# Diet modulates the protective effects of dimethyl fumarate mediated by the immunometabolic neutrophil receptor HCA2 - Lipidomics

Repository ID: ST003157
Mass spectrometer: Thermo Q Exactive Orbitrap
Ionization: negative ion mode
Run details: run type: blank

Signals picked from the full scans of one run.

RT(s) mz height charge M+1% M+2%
1878 1005.825 2.1e4 - - -
1879 581.871 2.5e4 - - -
1879 1286.774 2.0e4 - - -
1879 731.835 1.8e4 - - -
1880 919.080 2.5e4 - - -
1880 1094.793 2.3e4 - - -
1880 1265.983 2.2e4 - - -
1880 1283.791 2.2e4 - - -
1880 804.817 1.9e4 - - -
1880 768.900 1.8e4 - - -
1880 439.102 1.7e4 - - -
1882 808.879 2.4e4 - - -
1882 1012.840 2.2e4 - - -
1882 896.755 2.0e4 - - -
1882 944.854 1.9e4 - - -
1882 902.351 1.8e4 - - -
1882 633.788 1.8e4 - - -
1882 712.890 1.7e4 - - -
1883 688.741 2.3e4 - - -
1883 668.842 2.2e4 - - -
1883 715.117 1.4e4 - - -
1884 823.735 2.7e4 - - -
1884 380.921 2.3e4 - - -
1884 453.904 2.1e4 - - -
1884 1218.785 2.1e4 - - -
1884 846.583 2.0e4 - - -
1884 987.068 1.9e4 - - -
1884 966.740 1.8e4 - - -
1884 439.889 1.8e4 - - -
1884 528.816 1.8e4 - - -
1886 695.403 2.5e4 - - -
1886 1540.723 2.4e4 - - -
1886 827.352 1.9e4 - - -
1886 479.803 1.8e4 - - -
1887 1163.805 2.4e4 - - -
1887 986.878 1.8e4 - - -
1888 682.857 2.4e4 - - -
1888 1156.929 2.3e4 - - -
1888 701.776 2.1e4 - - -
1888 1099.868 1.9e4 - - -
1888 639.340 1.8e4 - - -
1888 604.872 1.7e4 - - -
1890 1030.818 2.3e4 - - -
1890 1168.783 2.3e4 - - -
1890 1361.175 1.8e4 - - -
1891 1022.797 2.6e4 - - -
1891 760.861 2.5e4 - - -
1891 1128.899 2.4e4 - - -
1891 944.662 1.7e4 - - -
1891 692.874 1.5e4 - - -
1892 736.830 2.5e4 - - -
1892 1239.021 2.2e4 - - -
1892 928.680 2.1e4 - - -
1892 800.368 1.7e4 - - -
1892 838.080 1.7e4 - - -
1894 783.835 2.2e4 - - -
1894 889.602 2.1e4 - - -
1894 1107.803 2.0e4 - - -
1894 993.807 2.0e4 - - -
1894 729.476 1.9e4 - - -
1894 565.800 1.8e4 - - -
1894 1098.866 1.5e4 - - -
1895 715.849 2.5e4 - - -
1895 908.860 2.4e4 - - -
1895 1138.784 2.4e4 - - -
1895 1112.820 2.3e4 - - -
1895 861.827 2.2e4 - - -
1895 673.449 1.9e4 - - -
1895 568.840 1.9e4 - - -
1895 876.867 1.4e4 - - -
1895 1052.833 1.4e4 - - -
1897 818.553 2.8e4 - - -
1897 651.366 2.7e4 - - -
1897 691.452 2.5e4 - - -
1897 439.102 2.5e4 - - -
1897 774.543 2.4e4 - - -
1897 873.620 2.3e4 - - -
1897 673.413 2.2e4 - - -
1897 473.091 2.1e4 - - -
1897 812.567 2.1e4 - - -
1897 856.799 1.8e4 - - -
1898 469.781 2.7e4 - - -
1898 707.823 2.4e4 - - -
1898 639.837 2.2e4 - - -
1898 519.150 2.0e4 - - -
1898 448.873 2.0e4 - - -
1898 600.854 1.9e4 - - -
1898 572.852 1.7e4 - - -
1899 674.726 2.7e4 - - -
1899 793.839 2.5e4 - - -
1899 566.901 2.2e4 - - -
1899 662.382 1.7e4 - - -
1899 723.434 1.6e4 - - -
1901 1095.818 2.8e4 - - -
1901 923.823 2.0e4 - - -
1901 435.894 1.8e4 - - -
1901 699.480 1.6e4 - - -
1902 924.786 2.2e4 - - -
1902 755.747 2.0e4 - - -
1902 517.897 1.6e4 - - -
